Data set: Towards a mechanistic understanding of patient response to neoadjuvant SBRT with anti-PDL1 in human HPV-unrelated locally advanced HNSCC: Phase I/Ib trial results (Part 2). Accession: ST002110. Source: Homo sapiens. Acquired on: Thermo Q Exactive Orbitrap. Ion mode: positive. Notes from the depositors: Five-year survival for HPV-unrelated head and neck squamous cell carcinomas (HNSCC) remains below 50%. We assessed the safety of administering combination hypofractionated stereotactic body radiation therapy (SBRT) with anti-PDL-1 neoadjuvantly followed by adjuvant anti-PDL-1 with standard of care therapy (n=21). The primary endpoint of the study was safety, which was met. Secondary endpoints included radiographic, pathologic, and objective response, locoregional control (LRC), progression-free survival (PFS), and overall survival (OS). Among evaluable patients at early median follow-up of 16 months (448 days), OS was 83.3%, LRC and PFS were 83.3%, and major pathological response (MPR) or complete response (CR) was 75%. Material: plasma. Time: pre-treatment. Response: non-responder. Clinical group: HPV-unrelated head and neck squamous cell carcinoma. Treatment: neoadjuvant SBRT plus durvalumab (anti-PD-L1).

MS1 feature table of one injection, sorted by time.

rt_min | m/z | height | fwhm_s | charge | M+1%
4.05 | 194.096 | 4.7e4 | 2 | - | -
4.06 | 147.970 | 2.7e5 | 10 | - | -
4.06 | 200.991 | 1.8e5 | 13 | - | -
4.06 | 296.860 | 1.5e5 | 6 | - | -
4.06 | 326.937 | 1.3e5 | 19 | - | -
4.06 | 306.891 | 1.1e5 | 14 | - | -
4.06 | 181.996 | 9.5e4 | 7 | - | -
4.06 | 131.023 | 8.1e4 | 3 | - | -
4.06 | 280.931 | 7.3e4 | 11 | - | -
4.06 | 356.009 | 6.6e4 | 27 | - | -
4.06 | 138.495 | 6.3e4 | 5 | - | -
4.06 | 108.525 | 5.2e4 | 5 | - | -
4.06 | 277.965 | 7.7e4 | 14 | - | -
4.06 | 180.007 | 5.2e4 | 3 | - | -
4.06 | 81.053 | 5.1e4 | 7 | - | -
4.07 | 224.076 | 3.5e5 | 10 | - | -
4.07 | 72.937 | 2.1e5 | 4 | - | -
4.07 | 113.518 | 1.5e5 | 2 | - | -
4.07 | 140.011 | 7.2e4 | 11 | - | -
4.07 | 117.028 | 2.1e5 | 3 | - | -
4.09 | 98.984 | 1.6e5 | 32 | - | -
4.09 | 205.045 | 1.4e5 | 10 | - | -
4.09 | 188.997 | 1.4e5 | 18 | - | -
4.09 | 295.896 | 1.3e5 | 16 | - | -
4.09 | 144.043 | 7.7e4 | 15 | - | -
4.09 | 297.861 | 7.6e4 | 17 | - | -
4.09 | 83.930 | 4.5e4 | 3 | - | -
4.09 | 109.516 | 4.5e4 | 2 | - | -
4.10 | 204.967 | 7.8e4 | 22 | - | -
4.10 | 136.021 | 5.3e4 | 3 | - | -
4.10 | 138.991 | 1.4e5 | 5 | - | -
4.10 | 120.025 | 1.0e5 | 2 | - | -
4.10 | 203.994 | 5.0e4 | 4 | - | -
4.11 | 162.002 | 1.6e5 | 15 | - | -
4.11 | 163.998 | 1.2e5 | 17 | - | -
4.11 | 236.938 | 1.0e5 | 15 | - | -
4.11 | 217.998 | 1.0e5 | 16 | - | -
4.11 | 69.994 | 1.0e5 | 5 | - | -
4.11 | 191.992 | 8.8e4 | 16 | - | -
4.11 | 170.981 | 7.9e4 | 8 | - | -
4.11 | 230.982 | 7.6e4 | 15 | - | -
4.11 | 324.882 | 5.6e4 | 8 | - | -
4.11 | 199.180 | 4.7e4 | 3 | - | -
4.11 | 251.074 | 4.1e4 | 5 | - | -
4.11 | 159.993 | 3.7e4 | 3 | - | -
4.11 | 197.992 | 2.9e5 | 17 | - | -
4.11 | 164.995 | 1.2e5 | 14 | - | -
4.12 | 91.507 | 7.3e4 | 6 | - | -
4.12 | 219.951 | 5.0e4 | 4 | - | -
4.13 | 284.834 | 3.9e4 | 3 | - | -
4.13 | 148.060 | 3.8e4 | 4 | - | -
4.13 | 85.066 | 3.5e4 | 3 | - | -
4.13 | 204.024 | 1.3e5 | 15 | - | -
4.13 | 191.996 | 6.0e4 | 11 | - | -
4.13 | 147.984 | 3.7e4 | 2 | - | -
4.13 | 116.107 | 3.1e4 | 3 | - | -
4.14 | 161.003 | 1.7e5 | 18 | - | -
4.14 | 192.990 | 9.7e4 | 19 | - | -
4.14 | 121.971 | 6.8e4 | 17 | - | -
4.14 | 357.008 | 5.2e4 | 14 | - | -
4.14 | 193.006 | 4.7e4 | 4 | - | -
4.14 | 124.041 | 4.0e4 | 3 | - | -
4.15 | 181.033 | 5.6e4 | 14 | - | -
4.15 | 88.503 | 4.0e4 | 6 | - | -
4.15 | 219.019 | 4.7e4 | 4 | - | -
4.16 | 97.969 | 2.3e5 | 6 | - | -
4.16 | 205.086 | 3.8e4 | 3 | - | -
4.16 | 131.022 | 3.6e4 | 3 | - | -
4.16 | 189.997 | 1.4e5 | 18 | - | -
4.16 | 214.003 | 1.2e5 | 16 | - | -
4.16 | 175.511 | 1.1e5 | 8 | - | -
4.16 | 191.956 | 7.9e4 | 20 | - | -
4.16 | 298.859 | 4.4e4 | 4 | - | -
4.16 | 112.987 | 4.0e4 | 7 | - | -
4.16 | 243.038 | 3.2e4 | 2 | - | -
4.17 | 236.956 | 5.7e4 | 15 | - | -
4.17 | 219.951 | 4.2e4 | 5 | - | -
4.17 | 142.123 | 3.7e4 | 10 | - | -
4.18 | 252.174 | 2.7e4 | 2 | - | -
4.19 | 132.032 | 1.0e5 | 3 | - | -
4.19 | 120.025 | 9.8e4 | 5 | - | -
4.19 | 164.001 | 6.7e4 | 14 | - | -
4.19 | 138.980 | 6.4e4 | 5 | - | -
4.19 | 237.954 | 6.2e4 | 19 | - | -
4.19 | 184.485 | 5.0e4 | 4 | - | -
4.19 | 278.897 | 4.7e4 | 10 | - | -
4.19 | 191.962 | 4.6e4 | 5 | - | -
4.19 | 202.973 | 4.4e4 | 7 | - | -
4.19 | 209.946 | 4.2e4 | 8 | - | -
4.19 | 78.999 | 4.2e4 | 4 | - | -
4.19 | 85.065 | 3.7e4 | 5 | - | -
4.19 | 189.959 | 2.5e5 | 18 | - | -
4.19 | 354.011 | 1.4e5 | 30 | - | -
4.19 | 172.996 | 6.5e4 | 11 | - | -
4.19 | 228.232 | 3.9e4 | 6 | - | -
4.19 | 124.977 | 3.3e4 | 2 | - | -
4.20 | 209.003 | 5.6e4 | 6 | - | -
4.20 | 354.041 | 3.5e4 | 4 | - | -
4.20 | 173.078 | 3.3e4 | 4 | - | -
4.20 | 107.517 | 4.2e4 | 4 | - | -
4.20 | 293.854 | 3.9e4 | 2 | - | -
4.20 | 310.022 | 3.5e4 | 5 | - | -
4.21 | 229.011 | 3.7e4 | 3 | - | -
4.21 | 258.886 | 2.9e4 | 3 | - | -
4.22 | 101.011 | 4.0e4 | 3 | - | -
4.22 | 342.015 | 3.8e4 | 33 | - | -
4.22 | 128.971 | 3.5e4 | 2 | - | -
4.22 | 355.011 | 8.1e4 | 11 | - | -
4.22 | 162.984 | 5.2e4 | 6 | - | -
4.22 | 125.956 | 3.2e4 | 3 | - | -
4.22 | 148.060 | 2.7e4 | 3 | - | -
4.23 | 389.988 | 4.3e4 | 4 | - | -
4.23 | 215.010 | 3.9e4 | 4 | - | -
4.23 | 212.012 | 3.8e4 | 6 | - | -
4.23 | 536.165 | 3.6e4 | 6 | - | -
4.23 | 234.947 | 3.2e4 | 7 | - | -
4.23 | 184.485 | 2.9e4 | 3 | - | -
4.25 | 172.996 | 6.8e4 | 6 | - | -
4.25 | 136.022 | 4.6e4 | 20 | - | -
4.25 | 190.050 | 4.1e4 | 25 | - | -
4.28 | 389.988 | 4.9e4 | 2 | - | -
4.28 | 94.065 | 3.2e4 | 5 | - | -
4.28 | 350.015 | 2.4e5 | 35 | - | -
4.28 | 183.985 | 5.1e4 | 5 | - | -
4.28 | 297.897 | 2.7e4 | 2 | - | -
4.28 | 152.071 | 2.6e4 | 2 | - | -
4.29 | 153.033 | 3.4e4 | 7 | - | -
4.31 | 101.012 | 3.3e4 | 3 | - | -
4.31 | 229.011 | 2.8e4 | 7 | - | -
4.31 | 172.018 | 2.4e4 | 2 | - | -
4.31 | 118.065 | 2.0e4 | 4 | - | -
4.32 | 324.883 | 3.8e4 | 5 | - | -
4.32 | 157.974 | 3.5e4 | 2 | - | -
4.33 | 112.520 | 1.8e5 | 6 | - | -
4.33 | 536.164 | 2.5e4 | 3 | - | -
4.33 | 135.080 | 2.4e4 | 4 | - | -
4.33 | 97.040 | 2.3e4 | 4 | - | -
4.33 | 217.959 | 2.1e4 | 3 | - | -
4.33 | 142.123 | 3.1e4 | 8 | - | -
4.33 | 191.001 | 2.8e4 | 4 | - | -
4.33 | 89.008 | 2.7e4 | 2 | - | -
4.34 | 91.507 | 2.8e4 | 4 | - | -
4.35 | 94.065 | 3.3e4 | 24 | - | -
4.35 | 94.546 | 3.7e4 | 11 | - | -
4.36 | 128.971 | 3.2e4 | 27 | - | -
4.36 | 132.035 | 7.3e4 | 3 | - | -
4.36 | 101.011 | 4.0e4 | 8 | - | -
4.36 | 142.097 | 3.9e4 | 14 | - | -
4.36 | 157.122 | 2.8e4 | 12 | - | -
4.36 | 202.974 | 2.6e4 | 3 | - | -
4.38 | 212.003 | 3.6e4 | 10 | - | -
4.38 | 378.041 | 3.1e4 | 5 | - | -
4.38 | 152.071 | 3.0e4 | 6 | - | -
4.38 | 107.019 | 2.8e4 | 3 | - | -
4.38 | 278.897 | 3.1e4 | 7 | - | -
4.38 | 194.117 | 2.9e4 | 10 | - | -
4.38 | 182.018 | 2.5e4 | 3 | - | -
4.39 | 83.536 | 2.9e4 | 8 | - | -
4.39 | 70.013 | 2.8e4 | 4 | - | -
4.39 | 536.165 | 2.5e4 | 2 | - | -
4.40 | 297.897 | 3.5e4 | 19 | - | -
4.40 | 86.084 | 3.3e4 | 24 | - | -
4.40 | 270.899 | 3.0e4 | 9 | - | -
4.40 | 171.138 | 2.9e4 | 4 | - | -
4.40 | 116.082 | 2.8e4 | 10 | - | -
4.40 | 187.931 | 2.8e4 | 5 | - | -
4.40 | 357.008 | 2.7e4 | 3 | - | -
4.40 | 165.994 | 2.7e4 | 6 | - | -
4.40 | 159.986 | 2.5e4 | 3 | - | -
4.40 | 123.080 | 2.5e4 | 1 | - | -
4.41 | 101.011 | 4.2e4 | 10 | - | -
4.42 | 172.996 | 2.8e4 | 10 | - | -
4.42 | 109.022 | 2.0e5 | 9 | - | -
4.44 | 110.522 | 2.8e5 | 5 | - | -
4.44 | 112.520 | 1.0e5 | 2 | - | -
4.44 | 132.035 | 5.6e4 | 7 | - | -
4.44 | 129.054 | 2.6e4 | 7 | - | -
4.44 | 166.981 | 2.1e4 | 3 | - | -
4.44 | 164.002 | 2.0e4 | 5 | - | -
4.44 | 166.999 | 2.9e4 | 7 | - | -
4.44 | 153.937 | 2.1e4 | 4 | - | -
4.46 | 296.863 | 3.7e4 | 7 | - | -
4.46 | 138.980 | 3.4e4 | 36 | - | -
4.46 | 99.092 | 3.1e4 | 13 | - | -
4.46 | 212.986 | 2.8e4 | 3 | - | -
4.46 | 162.984 | 2.5e4 | 6 | - | -
4.46 | 289.889 | 2.2e4 | 3 | - | -
4.46 | 157.994 | 5.3e4 | 3 | - | -
4.47 | 324.883 | 3.3e4 | 10 | - | -
4.47 | 113.107 | 2.6e4 | 5 | - | -
4.47 | 237.945 | 2.0e4 | 3 | - | -
4.48 | 126.055 | 2.8e4 | 9 | - | -
4.49 | 217.959 | 3.1e4 | 26 | - | -
4.49 | 175.511 | 2.5e4 | 3 | - | -
4.49 | 137.096 | 2.5e4 | 2 | - | -
4.50 | 69.070 | 2.9e4 | 25 | - | -
4.50 | 83.085 | 2.5e4 | 10 | - | -
4.50 | 117.935 | 2.4e4 | 7 | - | -
4.50 | 70.013 | 2.4e4 | 2 | - | -
4.51 | 110.522 | 1.8e5 | 2 | - | -
4.51 | 99.014 | 1.5e5 | 4 | - | -
4.51 | 105.520 | 3.8e4 | 8 | - | -
4.51 | 212.003 | 2.3e4 | 5 | - | -
4.52 | 213.185 | 2.3e4 | 2 | - | -
4.52 | 84.960 | 2.2e4 | 3 | - | -
4.52 | 135.102 | 2.0e4 | 6 | - | -
4.53 | 289.889 | 2.3e4 | 2 | - | -
4.54 | 123.080 | 3.2e4 | 12 | - | -
4.54 | 139.039 | 2.5e4 | 3 | - | -
4.54 | 173.081 | 2.4e4 | 6 | - | -
4.54 | 141.102 | 2.3e4 | 3 | - | -
4.54 | 115.039 | 1.9e4 | 5 | - | -
4.54 | 101.012 | 3.7e4 | 6 | - | -
4.54 | 152.036 | 2.2e4 | 5 | - | -
4.54 | 207.985 | 2.2e4 | 4 | - | -
4.55 | 110.009 | 2.0e4 | 3 | - | -
4.55 | 166.999 | 2.0e4 | 4 | - | -
4.55 | 310.021 | 2.8e4 | 6 | - | -
4.55 | 129.102 | 2.7e4 | 3 | - | -
4.55 | 157.948 | 2.7e4 | 6 | - | -
4.55 | 193.999 | 2.6e4 | 10 | - | -
4.55 | 112.076 | 2.4e4 | 7 | - | -
4.55 | 127.112 | 2.2e4 | 6 | - | -
4.55 | 177.087 | 2.1e4 | 3 | - | -
4.57 | 111.044 | 2.0e4 | 4 | - | -
4.57 | 241.216 | 2.3e4 | 10 | - | -
4.57 | 136.925 | 2.0e4 | 12 | - | -
4.58 | 110.522 | 1.6e5 | 2 | - | -
4.58 | 99.014 | 1.3e5 | 5 | - | -
4.58 | 211.131 | 1.8e4 | 3 | - | -
4.60 | 126.055 | 2.1e4 | 5 | - | -
4.60 | 116.082 | 2.1e4 | 3 | - | -
4.60 | 247.943 | 1.9e4 | 5 | - | -
4.60 | 252.943 | 1.7e4 | 2 | - | -
4.60 | 110.522 | 1.4e5 | 12 | - | -
4.60 | 102.508 | 2.3e4 | 8 | - | -
4.60 | 136.022 | 2.2e4 | 4 | - | -
4.60 | 536.165 | 1.9e4 | 4 | - | -
4.61 | 325.220 | 2.9e4 | 18 | - | -
4.61 | 144.961 | 2.4e4 | 4 | - | -
4.61 | 278.897 | 2.3e4 | 8 | - | -
4.61 | 101.096 | 2.2e4 | 9 | - | -
4.61 | 363.036 | 2.2e4 | 8 | - | -
4.61 | 142.123 | 2.1e4 | 6 | - | -
4.61 | 173.117 | 1.8e4 | 6 | - | -
4.62 | 129.055 | 3.0e4 | 12 | - | -
4.62 | 135.926 | 2.7e4 | 3 | - | -
4.62 | 187.931 | 2.3e4 | 6 | - | -
4.62 | 99.092 | 2.3e4 | 5 | - | -
4.62 | 170.949 | 2.2e4 | 2 | - | -
4.62 | 121.966 | 2.2e4 | 7 | - | -
4.63 | 221.994 | 2.1e4 | 7 | - | -
4.64 | 129.091 | 2.3e4 | 4 | - | -
4.64 | 148.933 | 2.5e4 | 6 | - | -
4.64 | 153.938 | 2.4e4 | 7 | - | -
4.64 | 70.013 | 2.2e4 | 3 | - | -
4.64 | 207.985 | 2.2e4 | 4 | - | -
4.67 | 97.065 | 2.2e4 | 15 | - | -
4.67 | 88.004 | 2.1e4 | 3 | - | -
4.67 | 107.950 | 1.9e4 | 3 | - | -
4.67 | 99.014 | 1.0e5 | 2 | - | -
4.67 | 389.988 | 2.7e4 | 6 | - | -
4.67 | 157.948 | 2.5e4 | 20 | - | -
4.67 | 195.138 | 2.2e4 | 3 | - | -
4.67 | 150.014 | 1.9e4 | 5 | - | -
4.67 | 134.045 | 1.8e4 | 3 | - | -
4.68 | 109.022 | 8.6e4 | 6 | - | -
4.68 | 324.882 | 2.5e4 | 4 | - | -
4.68 | 190.050 | 2.5e4 | 9 | - | -
4.68 | 308.899 | 2.0e4 | 3 | - | -
4.69 | 137.096 | 3.0e4 | 21 | - | -
4.69 | 159.006 | 2.8e4 | 11 | - | -
4.69 | 279.895 | 2.6e4 | 7 | - | -
4.69 | 118.527 | 2.2e4 | 3 | - | -
4.69 | 213.185 | 2.1e4 | 4 | - | -
4.69 | 145.960 | 2.1e4 | 5 | - | -
4.69 | 117.934 | 2.0e4 | 5 | - | -
4.69 | 241.216 | 1.9e4 | 1 | - | -
4.70 | 209.154 | 2.5e4 | 8 | - | -
4.70 | 269.283 | 2.1e4 | 4 | - | -
4.70 | 99.014 | 1.1e5 | 3 | - | -
4.70 | 115.039 | 2.5e4 | 4 | - | -
4.71 | 101.011 | 2.8e4 | 9 | - | -
4.71 | 84.960 | 1.9e4 | 7 | - | -
4.72 | 136.022 | 2.2e4 | 3 | - | -
4.73 | 135.945 | 2.6e4 | 21 | - | -
4.74 | 139.039 | 2.2e4 | 7 | - | -
4.74 | 152.036 | 2.1e4 | 5 | - | -
4.74 | 127.112 | 2.0e4 | 6 | - | -
4.74 | 135.117 | 2.7e4 | 22 | - | -
4.74 | 321.885 | 2.3e4 | 5 | - | -
4.74 | 110.009 | 2.3e4 | 14 | - | -
4.74 | 221.994 | 2.1e4 | 6 | - | -
4.74 | 119.014 | 1.9e4 | 6 | - | -
4.74 | 237.945 | 1.8e4 | 2 | - | -
4.75 | 102.508 | 2.2e4 | 4 | - | -
4.75 | 111.080 | 2.1e4 | 4 | - | -
4.75 | 102.536 | 1.9e4 | 3 | - | -
4.75 | 121.966 | 1.9e4 | 10 | - | -
4.76 | 123.080 | 2.5e4 | 10 | - | -
4.76 | 118.527 | 2.3e4 | 3 | - | -
4.76 | 135.926 | 2.2e4 | 9 | - | -
4.76 | 144.961 | 2.1e4 | 5 | - | -
4.76 | 234.956 | 2.0e4 | 2 | - | -
4.76 | 107.950 | 1.8e4 | 5 | - | -
4.76 | 159.965 | 2.7e4 | 16 | - | -
4.76 | 197.000 | 2.2e4 | 5 | - | -
4.76 | 195.138 | 2.1e4 | 7 | - | -
4.77 | 166.004 | 2.1e4 | 7 | - | -
4.77 | 111.044 | 1.9e4 | 4 | - | -
4.77 | 279.895 | 1.9e4 | 2 | - | -
4.78 | 241.216 | 2.3e4 | 6 | - | -
4.79 | 105.520 | 2.4e4 | 9 | - | -
4.79 | 209.153 | 2.0e4 | 5 | - | -
4.79 | 110.060 | 1.8e4 | 4 | - | -
4.80 | 118.028 | 2.4e4 | 7 | - | -
4.80 | 129.091 | 2.0e4 | 7 | - | -
4.81 | 159.084 | 2.3e4 | 3 | - | -
4.81 | 389.988 | 2.0e4 | 3 | - | -
4.82 | 111.044 | 1.9e4 | 3 | - | -
4.83 | 113.107 | 1.9e4 | 3 | - | -
4.84 | 212.003 | 2.0e4 | 2 | - | -
4.84 | 304.891 | 2.2e4 | 5 | - | -
4.85 | 127.112 | 1.8e4 | 5 | - | -
4.86 | 278.897 | 1.7e4 | 2 | - | -
4.86 | 99.092 | 1.9e4 | 4 | - | -
4.87 | 211.131 | 2.1e4 | 3 | - | -
4.87 | 324.882 | 2.1e4 | 3 | - | -
4.88 | 252.174 | 2.7e4 | 8 | - | -
4.88 | 105.520 | 2.3e4 | 5 | - | -
4.88 | 136.022 | 1.8e4 | 8 | - | -
4.89 | 157.994 | 3.3e4 | 3 | - | -
4.89 | 173.960 | 2.4e4 | 4 | - | -
4.89 | 323.885 | 2.3e4 | 11 | - | -
4.89 | 145.960 | 2.2e4 | 4 | - | -
4.89 | 189.997 | 2.1e4 | 8 | - | -
4.89 | 112.076 | 2.1e4 | 12 | - | -
4.90 | 99.014 | 9.0e4 | 6 | - | -
4.90 | 173.117 | 2.3e4 | 10 | - | -
4.91 | 135.925 | 2.7e4 | 6 | - | -
4.91 | 129.091 | 2.7e4 | 3 | - | -
4.91 | 250.147 | 1.9e4 | 5 | - | -
4.92 | 99.014 | 7.2e4 | 2 | - | -
4.92 | 214.988 | 2.7e4 | 17 | - | -
4.92 | 113.107 | 2.6e4 | 3 | - | -
4.92 | 116.524 | 2.5e4 | 3 | - | -
4.92 | 195.138 | 2.0e4 | 4 | - | -
4.92 | 114.073 | 2.0e4 | 10 | - | -
4.92 | 326.936 | 1.9e4 | 5 | - | -
4.92 | 159.945 | 1.9e4 | 2 | - | -
4.93 | 126.091 | 2.2e4 | 5 | - | -
4.93 | 134.081 | 2.2e4 | 4 | - | -
4.96 | 137.060 | 1.7e4 | 3 | - | -
4.97 | 211.131 | 1.7e4 | 3 | - | -
